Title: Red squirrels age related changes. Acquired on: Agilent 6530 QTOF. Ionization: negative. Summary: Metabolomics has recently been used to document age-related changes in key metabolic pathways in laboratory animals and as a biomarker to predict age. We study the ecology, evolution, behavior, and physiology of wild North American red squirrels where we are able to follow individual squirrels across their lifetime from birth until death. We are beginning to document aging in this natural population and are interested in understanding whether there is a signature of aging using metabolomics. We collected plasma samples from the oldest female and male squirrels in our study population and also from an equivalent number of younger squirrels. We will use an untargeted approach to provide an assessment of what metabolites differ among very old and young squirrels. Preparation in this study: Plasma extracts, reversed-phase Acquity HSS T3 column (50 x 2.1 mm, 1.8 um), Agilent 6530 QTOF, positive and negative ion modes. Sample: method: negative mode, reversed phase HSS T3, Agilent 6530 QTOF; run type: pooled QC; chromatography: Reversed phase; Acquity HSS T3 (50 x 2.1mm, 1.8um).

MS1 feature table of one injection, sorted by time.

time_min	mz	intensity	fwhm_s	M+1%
22.25	174.955	3.4e3	5	-
22.25	134.892	3.2e3	6	-
22.25	117.929	1.8e3	7	-
22.25	599.316	1.7e3	8	-
22.25	648.306	1.5e3	2	-
22.25	593.275	1.5e3	10	-
22.25	580.317	8.6e3	3	35
22.25	319.264	7.8e3	3	23
22.25	385.236	7.1e3	3	-
22.25	381.260	4.2e3	5	-
22.25	908.601	2.6e3	3	57
22.25	464.285	2.2e3	5	-
22.25	248.960	2.0e3	7	-
22.25	662.273	1.7e3	4	-
22.25	421.217	1.6e3	2	-
22.25	98.939	1.6e3	7	-
22.25	400.233	1.4e3	2	-
22.25	583.311	1.4e3	3	-
22.25	217.951	1.3e3	7	-
22.26	502.293	6.4e3	4	-
22.26	463.294	2.8e3	7	-
22.26	119.907	1.9e3	7	-
22.26	136.892	1.8e3	3	-
22.26	512.332	1.5e3	3	-
22.27	598.291	5.5e3	3	-
22.27	676.305	5.1e3	4	-
22.27	600.290	2.1e3	4	-
22.27	666.280	1.7e3	3	39
22.27	744.291	1.6e3	2	-
22.28	612.263	8.1e3	7	43
22.28	614.346	6.7e3	3	38
22.28	461.324	3.1e3	5	-
22.28	670.287	2.6e3	3	-
22.28	834.586	1.8e3	2	-
22.29	577.376	6.6e3	4	-
22.29	487.294	4.7e3	3	34
22.29	409.278	3.4e3	3	29
22.29	792.576	3.4e3	3	47
22.29	511.294	2.1e3	5	-
22.29	426.171	2.0e3	4	-
